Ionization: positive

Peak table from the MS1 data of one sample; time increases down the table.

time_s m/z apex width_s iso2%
16 230.893 4.7e3 4 -
16 100.956 2.8e3 2 -
16 295.122 1.3e4 2 53
16 259.143 5.5e3 2 -
16 303.113 2.9e3 2 -
16 322.139 2.6e3 2 -
17 305.149 6.9e3 2 -
17 307.146 2.5e3 2 -
17 291.968 3.4e3 2 -
17 265.146 3.4e3 2 -
17 263.932 3.0e3 11 -
17 112.111 1.1e4 2 -
18 146.164 1.4e4 3 -
18 247.955 2.7e3 9 -
18 274.968 9.7e3 2 -
18 145.007 6.5e3 1 -
18 186.036 5.5e3 2 -
18 199.612 3.6e3 2 -
18 318.030 3.5e3 1 -
18 292.981 3.4e3 2 -
18 240.968 2.5e3 2 -
18 151.036 1.4e4 2 -
18 239.969 1.3e4 2 -
18 82.014 1.1e4 2 -
18 126.102 1.1e4 2 -
18 198.941 1.0e4 2 -
18 262.010 9.3e3 2 -
18 302.039 8.3e3 1 -
18 100.549 7.5e3 2 -
18 341.103 6.2e3 2 -
18 225.991 5.7e3 2 -
18 216.953 4.5e3 2 -
18 323.093 4.5e3 2 -
18 178.122 3.9e3 2 -
18 168.566 3.8e3 2 -
18 216.634 3.7e3 1 -
18 168.025 3.6e3 2 -
18 283.027 3.4e3 1 -
18 300.079 3.3e3 1 -
18 177.570 3.2e3 2 -
18 164.067 3.0e3 1 -
18 372.264 2.9e3 2 -
18 262.959 2.6e3 2 -
19 109.076 1.4e4 2 -
19 325.164 1.2e4 1 -
19 342.102 4.4e3 1 -
19 295.809 3.3e3 2 -
19 276.157 2.8e3 2 -
19 84.080 1.1e4 1 -
19 288.923 1.4e4 1 -
19 420.972 1.3e4 1 -
19 440.871 1.1e4 1 -
19 327.055 9.5e3 1 -
19 236.907 8.7e3 1 -
19 424.898 4.5e3 1 -
19 372.885 4.1e3 1 -
19 644.840 3.0e3 1 -
20 510.951 1.3e4 1 -
20 226.952 1.1e4 2 -
20 456.845 1.0e4 1 -
20 472.824 9.6e3 1 -
20 158.965 8.9e3 2 -
20 322.869 7.7e3 1 -
20 540.811 7.0e3 2 -
20 524.837 6.8e3 1 -
20 546.991 6.6e3 1 -
20 200.042 6.3e3 2 -
20 361.002 5.9e3 2 -
20 608.800 5.8e3 1 -
20 646.930 5.7e3 1 -
20 338.845 5.3e3 2 -
20 388.859 4.8e3 1 -
20 660.812 4.4e3 1 -
20 376.976 4.2e3 2 -
20 508.863 4.0e3 1 -
20 692.759 3.9e3 1 -
20 488.797 3.9e3 1 -
20 662.903 3.8e3 2 -
20 188.175 3.5e3 2 -
20 351.993 3.2e3 1 -
20 582.872 3.2e3 1 -
20 326.889 1.5e4 1 -
20 387.009 1.5e4 1 -
20 850.729 1.5e4 1 -
20 446.889 1.5e4 2 -
20 378.903 1.5e4 1 -
20 866.703 1.4e4 1 -
20 292.848 1.3e4 1 -
20 598.842 1.3e4 1 -
20 798.715 1.3e4 1 -
20 834.756 1.3e4 1 -
20 662.738 1.2e4 1 -
20 750.793 1.2e4 1 -
20 192.912 1.1e4 1 -
20 632.790 1.0e4 1 -
20 648.764 9.3e3 1 -
20 918.714 8.8e3 1 -
20 106.950 8.6e3 2 -
20 464.866 7.6e3 1 -
20 371.033 7.6e3 1 -
20 882.674 7.3e3 1 -
20 606.947 6.0e3 1 -
20 360.838 5.6e3 1 -
20 514.883 5.6e3 1 -
20 367.963 5.5e3 1 -
20 538.960 4.9e3 1 -
20 622.924 4.4e3 1 -
20 310.915 2.8e3 1 -
20 402.982 9.2e3 1 -
20 197.101 5.7e3 2 -
20 319.020 4.2e3 1 -
20 179.092 3.8e3 2 -
20 307.914 2.8e3 2 -
20 507.165 2.5e3 2 -
21 196.880 1.5e4 2 -
21 212.853 1.4e4 1 -
21 203.933 1.3e4 1 -
21 213.077 1.2e4 2 -
21 180.904 7.5e3 1 -
21 298.069 7.3e3 1 -
21 245.955 5.1e3 1 -
21 392.957 4.8e3 2 -
21 398.034 3.5e3 2 -
21 137.071 1.5e4 2 -
21 110.071 1.3e4 1 -
21 280.095 1.3e4 2 -
21 495.933 1.3e4 1 -
21 169.058 1.2e4 1 -
21 151.048 9.6e3 1 -
21 152.032 8.6e3 2 -
21 305.920 6.7e3 2 -
21 353.057 6.3e3 1 -
21 321.894 5.6e3 2 -
21 468.891 5.4e3 1 -
21 414.005 5.2e3 1 -
21 376.196 4.6e3 1 -
21 428.275 4.2e3 1 -
21 608.960 3.8e3 3 -
21 157.109 3.4e3 2 -
22 430.017 1.5e4 1 -
22 305.002 1.4e4 2 -
22 418.233 1.1e4 1 -
22 760.401 1.0e4 1 -
22 276.086 9.9e3 1 -
22 290.149 9.4e3 2 -
22 630.948 8.7e3 1 -
22 344.034 8.4e3 2 -
22 346.043 7.6e3 3 -
22 451.996 7.3e3 1 -
22 592.985 6.1e3 1 -
22 419.230 5.7e3 2 -
22 290.966 5.5e3 2 -
22 461.964 5.0e3 2 -
22 361.188 4.8e3 1 -
22 380.704 4.8e3 2 -
22 432.226 4.8e3 1 -
22 189.137 4.4e3 2 -
22 441.853 2.9e3 2 -
22 274.992 2.9e3 2 -
22 485.950 2.7e3 1 -
22 288.986 2.7e3 1 -
22 338.952 2.6e3 3 -
22 765.969 2.5e3 1 -
22 511.100 1.1e4 2 -
22 102.056 7.7e3 1 -
22 324.058 5.8e3 4 -
22 159.076 4.9e3 1 -
22 338.034 4.2e3 2 -
22 581.007 4.1e3 2 -
22 442.013 4.0e3 2 -
22 565.031 4.0e3 2 -
22 424.004 3.8e3 2 -
22 329.005 3.7e3 2 -
22 440.933 3.7e3 3 -
22 505.242 3.6e3 1 -
22 356.021 3.6e3 2 -
22 383.081 3.2e3 2 -
22 371.993 3.2e3 2 -
22 306.943 3.1e3 1 -
22 417.249 2.9e3 2 -
22 322.976 2.7e3 2 -
22 602.987 2.7e3 2 -
22 340.021 2.5e3 4 -
22 375.989 2.5e3 2 -
22 518.272 9.6e3 2 -
22 334.037 8.8e3 3 -
22 485.300 4.5e3 3 -
22 243.028 3.6e3 2 -
22 456.910 2.9e3 3 -
22 479.049 2.6e3 6 -
22 129.066 1.1e4 2 -
22 132.905 5.4e3 1 -
22 292.108 3.3e3 1 -
22 674.163 3.1e3 2 -
22 652.235 2.8e3 2 -
23 287.246 9.6e3 2 -
23 136.047 7.0e3 1 -
23 663.095 6.4e3 2 -
23 115.050 3.9e3 2 -
23 332.096 3.8e3 2 -
